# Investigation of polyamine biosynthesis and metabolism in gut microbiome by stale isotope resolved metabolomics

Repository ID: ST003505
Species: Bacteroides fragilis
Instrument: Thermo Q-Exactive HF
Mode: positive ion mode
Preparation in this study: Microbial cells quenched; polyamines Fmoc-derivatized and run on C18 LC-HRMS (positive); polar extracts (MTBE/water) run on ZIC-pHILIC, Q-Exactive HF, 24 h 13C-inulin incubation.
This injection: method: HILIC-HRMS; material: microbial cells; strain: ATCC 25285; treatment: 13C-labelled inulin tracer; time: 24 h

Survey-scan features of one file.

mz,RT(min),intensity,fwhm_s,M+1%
264.660,7.50,3.6e5,11,-
116.077,7.52,1.8e6,9,-
245.124,7.52,1.2e6,19,-
469.714,7.52,5.4e5,11,-
157.097,7.52,3.2e5,17,-
317.663,7.52,2.5e5,18,-
265.085,7.52,2.5e5,22,-
117.068,7.55,1.4e6,7,-
291.666,7.55,4.2e5,19,-
273.639,7.55,3.7e5,19,-
113.107,7.55,2.3e5,32,-
59.061,7.56,8.4e5,20,-
103.131,7.56,4.1e5,81,-
217.082,7.56,3.2e5,26,-
220.118,7.58,3.0e5,19,-
107.050,7.58,2.5e5,19,-
116.141,7.59,1.5e6,5,-
115.984,7.59,9.2e5,4,-
116.158,7.59,7.6e5,3,-
182.220,7.59,3.9e5,5,-
304.869,7.59,2.6e5,3,-
181.911,7.59,2.4e5,8,-
147.044,7.60,6.4e5,20,19
305.134,7.60,5.8e5,16,-
528.314,7.61,6.1e5,17,29
116.143,7.61,6.0e5,5,-
120.084,7.61,3.1e5,5,-
135.068,7.61,2.9e5,19,-
297.144,7.61,2.4e5,15,-
284.099,7.62,2.5e6,16,14
206.102,7.62,1.4e6,17,-
556.320,7.62,6.1e5,16,-
183.078,7.62,2.8e5,17,-
298.041,7.62,2.6e5,11,-
123.044,7.63,1.4e6,17,13
91.055,7.63,4.4e5,10,-
434.195,7.63,2.3e5,15,-
119.049,7.64,7.5e5,18,-
152.057,7.64,7.1e5,18,-
190.107,7.66,7.4e5,81,-
222.112,7.66,2.8e5,52,-
180.069,7.66,2.7e5,13,-
520.419,7.66,2.7e5,18,-
183.079,7.67,3.2e5,17,-
363.155,7.68,4.2e5,12,-
116.434,7.68,3.3e5,4,-
182.093,7.68,3.0e5,8,-
95.050,7.68,2.4e5,17,-
176.092,7.69,2.2e6,18,-
278.663,7.69,1.8e6,18,25
143.081,7.69,1.0e6,21,-
162.119,7.69,3.9e5,15,-
257.142,7.69,3.4e5,18,-
247.658,7.69,3.0e5,12,-
230.077,7.69,2.8e5,20,-
306.677,7.69,2.5e5,17,-
279.101,7.69,2.4e5,8,-
70.066,7.70,2.2e6,7,-
307.657,7.70,6.5e5,17,39
117.069,7.70,5.0e5,3,-
134.060,7.70,4.8e5,19,-
149.027,7.70,4.7e5,14,-
219.134,7.70,3.3e5,22,-
161.092,7.70,3.3e5,14,-
275.135,7.70,3.1e5,17,-
249.090,7.70,3.0e5,15,-
339.140,7.70,2.8e5,20,-
59.061,7.71,9.9e5,29,-
340.348,7.71,5.5e5,81,-
519.415,7.72,7.8e5,14,-
385.219,7.72,3.3e5,17,-
508.226,7.72,2.5e5,20,-
159.089,7.72,2.3e5,16,-
317.218,7.73,1.6e6,23,17
194.045,7.73,7.7e5,20,-
357.213,7.73,5.4e5,34,-
201.087,7.73,3.4e5,18,-
343.234,7.73,3.3e5,18,-
384.187,7.73,3.3e5,18,-
159.113,7.73,3.2e5,23,-
199.082,7.76,1.9e6,18,-
148.097,7.77,2.5e6,17,9
304.874,7.77,2.8e5,5,-
199.131,7.78,2.9e5,13,-
234.108,7.79,6.4e5,26,-
190.090,7.79,3.2e5,20,-
104.071,7.80,2.2e6,11,-
163.109,7.80,3.4e5,16,-
193.064,7.81,4.3e5,15,-
237.637,7.83,2.5e5,17,-
553.291,7.83,2.3e5,11,-
134.081,7.84,2.4e6,29,7
213.098,7.84,2.1e6,30,10
145.097,7.84,1.1e6,16,-
261.156,7.84,8.6e5,20,-
342.678,7.84,4.8e5,19,-
398.393,7.84,2.4e5,47,-
277.656,7.85,5.5e5,23,-
419.214,7.85,5.3e5,19,17
162.106,7.85,4.8e5,5,-
346.055,7.85,3.5e5,17,-
249.647,7.85,2.5e5,7,-
302.149,7.85,2.4e5,25,-
149.023,7.85,2.3e5,62,-
147.022,7.86,1.4e6,17,-
214.118,7.86,1.1e6,16,12
101.079,7.86,5.4e5,179,-
172.121,7.86,3.8e5,22,21
194.085,7.87,1.4e6,92,-
370.172,7.87,2.4e5,24,-
216.626,7.87,2.3e5,12,-
193.082,7.88,2.5e5,18,-
124.039,7.91,1.4e6,8,-
249.145,7.91,8.9e5,21,-
264.107,7.91,3.9e5,22,-
104.071,7.92,2.6e6,4,-
282.118,7.92,2.6e6,24,-
342.177,7.92,1.5e6,20,-
288.203,7.92,1.0e6,19,-
347.229,7.92,7.3e5,28,-
124.087,7.92,6.5e5,18,-
245.161,7.92,5.5e5,18,-
587.266,7.92,3.8e5,16,-
450.160,7.92,3.2e5,19,-
422.250,7.95,2.6e5,24,-
124.039,7.96,1.1e6,7,8
229.093,7.96,3.1e5,14,-
295.661,7.96,2.8e5,12,29
490.214,7.96,2.6e5,21,-
144.102,7.97,1.1e6,18,-
283.122,7.97,3.1e5,23,-
417.191,7.98,1.4e6,15,-
133.061,8.03,1.1e6,12,-
397.389,8.03,9.2e5,51,-
427.230,8.03,8.3e5,20,52
361.171,8.03,7.9e5,43,-
248.132,8.03,4.5e5,21,-
275.069,8.03,3.4e5,21,-
418.194,8.03,3.2e5,18,-
129.066,8.03,2.7e5,22,-
123.594,8.05,2.5e5,14,-
323.160,8.06,4.0e5,17,-
334.179,8.06,2.9e5,19,41
229.118,8.07,1.9e6,52,-
274.187,8.07,1.6e6,17,12
300.166,8.07,5.5e5,16,18
124.087,8.08,7.2e5,8,-
247.184,8.08,4.9e5,17,-
299.171,8.09,9.9e5,16,30
231.145,8.09,9.1e5,16,11
227.102,8.09,2.4e5,44,-
290.171,8.09,2.3e5,15,-
114.092,8.10,6.9e5,40,-
272.134,8.10,3.5e5,17,-
300.129,8.10,2.5e5,17,-
390.211,8.10,2.4e5,18,45
132.102,8.11,1.3e6,8,-
176.111,8.11,6.0e5,19,-
243.145,8.12,2.4e5,18,-
256.153,8.14,4.5e5,15,-
333.213,8.15,5.5e5,19,-
230.121,8.15,2.4e5,45,-
386.239,8.16,1.3e6,17,19
217.155,8.16,4.7e5,17,-
417.245,8.16,2.3e5,21,-
385.129,8.17,2.4e6,16,19
440.238,8.17,1.8e6,20,52
345.224,8.17,1.5e6,17,16
171.113,8.17,1.0e6,180,-
211.108,8.17,7.1e5,16,-
193.623,8.17,6.4e5,15,22
310.310,8.17,5.6e5,80,-
334.161,8.17,4.6e5,18,-
383.399,8.18,1.3e6,75,-
355.368,8.18,1.1e6,82,27
336.326,8.18,6.2e5,76,-
441.405,8.18,3.8e5,18,-
112.076,8.18,3.3e5,14,-
489.303,8.18,2.4e5,17,23
204.142,8.19,2.7e5,30,-
389.239,8.20,2.7e5,29,-
206.048,8.20,2.6e5,32,-
204.098,8.21,9.1e5,22,-
114.092,8.21,6.1e5,49,-
244.093,8.21,2.4e5,18,-
122.081,8.25,1.3e6,4,-
102.055,8.26,7.6e5,5,-
272.160,8.29,3.2e5,20,-
102.055,8.30,1.3e6,2,-
341.047,8.32,4.1e5,21,-
361.208,8.32,3.8e5,23,-
403.232,8.32,3.5e5,91,-
641.336,8.32,3.4e5,20,-
640.292,8.32,3.1e5,20,-
385.697,8.32,2.8e5,17,-
220.093,8.32,2.7e5,15,-
261.108,8.32,2.6e5,21,-
224.113,8.32,4.7e5,23,-
306.677,8.32,3.0e5,17,-
257.142,8.32,2.7e5,22,-
288.630,8.35,6.0e5,17,30
384.403,8.36,3.9e5,42,-
232.140,8.36,3.3e5,19,-
205.068,8.36,2.6e5,13,-
385.195,8.37,6.6e5,19,-
444.214,8.38,9.7e5,16,35
178.071,8.38,4.8e5,32,-
117.066,8.38,2.5e5,17,-
220.064,8.39,4.5e5,17,-
234.116,8.39,2.6e5,17,-
365.663,8.39,2.5e5,19,23
374.111,8.40,2.3e5,18,-
132.102,8.41,1.6e6,12,-
236.150,8.41,4.1e5,17,-
322.671,8.42,4.2e5,15,35
150.112,8.42,3.7e5,13,-
188.066,8.42,2.4e5,20,-
203.139,8.43,2.3e6,30,-
233.113,8.43,2.3e6,19,-
471.292,8.43,1.6e6,15,-
318.129,8.43,1.1e6,21,-
134.081,8.43,9.2e5,24,-
290.134,8.43,9.2e5,24,-
256.165,8.43,2.4e5,20,-
443.713,8.44,2.4e6,16,-
313.052,8.44,3.5e5,17,-
120.061,8.44,3.5e5,3,-
163.071,8.45,3.7e5,18,-
213.087,8.45,2.5e5,14,-
320.145,8.46,5.6e5,33,-
548.748,8.46,3.4e5,16,66
321.140,8.46,2.8e5,15,-
371.057,8.46,2.5e5,19,-
365.161,8.47,6.0e5,22,-
472.296,8.47,4.2e5,19,-
331.208,8.47,3.4e5,19,-
543.240,8.47,3.2e5,19,26
120.060,8.48,4.0e5,8,-
120.057,8.48,2.4e5,14,-
409.181,8.49,2.4e5,10,-
119.990,8.50,6.8e5,4,-
241.129,8.51,1.0e6,19,-
120.140,8.51,8.6e5,4,-
258.345,8.51,2.9e5,4,-
440.224,8.52,1.2e6,15,-
120.070,8.52,5.4e5,5,-
119.992,8.52,4.4e5,4,-
119.974,8.53,2.9e5,8,-
86.097,8.54,8.6e5,2,-
150.058,8.54,6.9e5,2,-
120.081,8.54,5.5e5,5,-
114.066,8.54,5.0e5,4,-
130.050,8.54,4.7e5,2,-
136.062,8.54,4.0e5,2,-
202.180,8.54,3.9e5,2,-
304.874,8.54,2.9e5,5,-
244.129,8.54,2.5e5,2,-
351.182,8.57,1.8e6,19,-
383.203,8.57,9.9e5,18,-
422.249,8.57,6.8e5,18,-
239.139,8.57,5.4e5,77,-
374.239,8.57,3.2e5,55,-
441.228,8.57,2.5e5,16,-
234.097,8.58,1.8e6,20,-
214.091,8.58,5.9e5,73,-
357.188,8.58,3.3e5,19,-
166.086,8.59,1.8e6,2,-
462.237,8.59,3.8e5,18,20
389.214,8.59,3.6e5,17,-
69.121,8.59,2.4e5,16,-
130.159,8.60,1.2e6,29,-
355.197,8.60,8.9e5,14,19
84.045,8.60,4.1e5,16,-
205.118,8.60,3.4e5,19,-
384.206,8.61,2.5e6,19,36
457.399,8.61,1.9e6,19,34
124.087,8.61,1.1e6,48,-
303.202,8.61,8.4e5,27,17
330.129,8.61,3.8e5,21,28
120.075,8.61,2.9e5,7,-
499.754,8.61,2.7e5,11,-
230.077,8.61,2.5e5,7,-
120.070,8.62,1.9e6,6,12
120.072,8.62,1.0e6,4,-
315.202,8.62,4.9e5,13,-
304.875,8.63,5.1e5,2,-
121.063,8.64,5.3e5,17,-
468.748,8.65,5.3e5,18,-
220.634,8.65,2.7e5,20,-
120.071,8.66,1.0e6,12,-
403.084,8.66,5.2e5,14,-
119.990,8.66,5.0e5,2,-
259.107,8.66,2.8e5,11,-
232.148,8.67,2.4e5,15,-
274.187,8.68,2.3e6,15,13
360.224,8.68,3.8e5,18,-
162.076,8.68,3.4e5,24,-
469.250,8.68,3.3e5,14,-
500.255,8.68,2.6e5,7,-
415.203,8.68,2.5e5,10,-
335.138,8.68,2.3e5,8,-
385.208,8.68,2.3e5,17,-
351.684,8.69,6.1e5,19,-
430.193,8.69,5.4e5,22,-
207.621,8.69,3.2e5,15,-
503.283,8.69,2.7e5,14,-
120.140,8.70,6.5e5,7,-
548.266,8.70,4.4e5,16,35
450.255,8.70,3.3e5,11,-
119.992,8.70,2.7e5,11,-
343.188,8.70,2.3e5,14,-
231.145,8.71,2.6e6,15,-
260.171,8.71,6.7e5,15,-
534.259,8.72,4.8e5,19,-
390.161,8.72,4.1e5,15,-
254.015,8.72,3.2e5,26,-
290.171,8.72,2.7e5,16,-
622.557,8.73,3.2e5,5,-
320.166,8.74,2.8e5,17,-
561.758,8.74,2.5e5,19,-
118.087,8.75,2.7e6,3,-
147.084,8.75,3.5e5,15,-
285.029,8.76,4.1e5,20,-
192.032,8.76,2.7e5,16,-
249.054,8.76,2.5e5,31,-
104.071,8.77,2.4e6,5,-
457.222,8.77,6.6e5,16,19
128.071,8.77,3.2e5,21,-
186.616,8.78,4.2e5,15,-
286.021,8.78,4.2e5,19,-
396.394,8.78,4.1e5,11,-
418.722,8.78,3.6e5,17,-
418.704,8.78,3.0e5,12,-
392.203,8.78,2.9e5,13,38
436.690,8.78,2.8e5,13,-
547.764,8.79,7.5e5,17,-
302.158,8.79,5.8e5,9,-
212.139,8.79,4.1e5,13,-
161.092,8.79,2.7e5,16,-
156.069,8.80,1.1e6,7,-
278.659,8.80,6.6e5,15,-
342.688,8.80,5.7e5,22,-
534.759,8.80,4.0e5,22,-
373.227,8.80,3.9e5,12,-
555.307,8.80,3.0e5,19,-
408.234,8.81,3.6e5,15,-
132.077,8.82,1.6e6,4,-
586.270,8.82,4.3e5,17,-
372.224,8.83,1.8e6,16,-
233.107,8.83,8.3e5,13,-
156.066,8.83,6.7e5,4,-
258.089,8.83,6.2e5,10,-
279.159,8.83,6.1e5,90,-
446.261,8.83,5.0e5,17,-
156.089,8.83,4.3e5,6,-
258.135,8.83,3.9e5,10,-
457.723,8.83,3.3e5,15,-
259.315,8.83,3.1e5,20,-
391.284,8.83,3.1e5,103,-
156.062,8.83,2.7e5,5,-
336.087,8.83,2.4e5,16,-
258.126,8.84,1.2e6,23,-
554.304,8.84,1.0e6,19,-
156.083,8.84,6.8e5,28,-
236.059,8.84,2.5e5,22,-
164.092,8.85,6.5e5,20,-
280.092,8.85,4.6e5,19,-
306.658,8.85,4.4e5,14,35
125.001,8.85,3.4e5,14,-
622.557,8.85,3.1e5,7,-
505.225,8.85,2.9e5,17,41
226.083,8.85,2.7e5,18,-
464.709,8.85,2.5e5,7,-
258.123,8.86,1.0e6,21,-
263.652,8.86,4.9e5,12,-
184.073,8.86,3.0e5,20,-
97.040,8.87,3.1e5,17,-
258.084,8.87,2.8e5,7,-
497.709,8.88,5.3e5,11,55
258.345,8.89,6.5e5,10,-
155.964,8.89,5.2e5,8,-
257.871,8.89,4.5e5,7,-
126.066,8.89,4.3e5,14,-
200.619,8.90,1.6e6,16,-
158.081,8.90,7.9e5,20,-
155.967,8.90,4.9e5,11,-
257.878,8.90,4.4e5,12,-
190.082,8.90,4.0e5,13,-
586.772,8.90,4.0e5,10,-
367.164,8.90,3.0e5,13,-
120.577,8.90,2.9e5,15,-
64.528,8.90,2.6e5,22,-
535.259,8.90,2.6e5,19,-
156.069,8.91,1.2e6,17,-
400.230,8.91,1.0e6,17,-
104.107,8.91,6.7e5,20,-
64.527,8.91,4.9e5,19,-
82.053,8.91,4.5e5,11,-
221.624,8.91,4.4e5,14,-
249.145,8.91,2.7e5,13,-
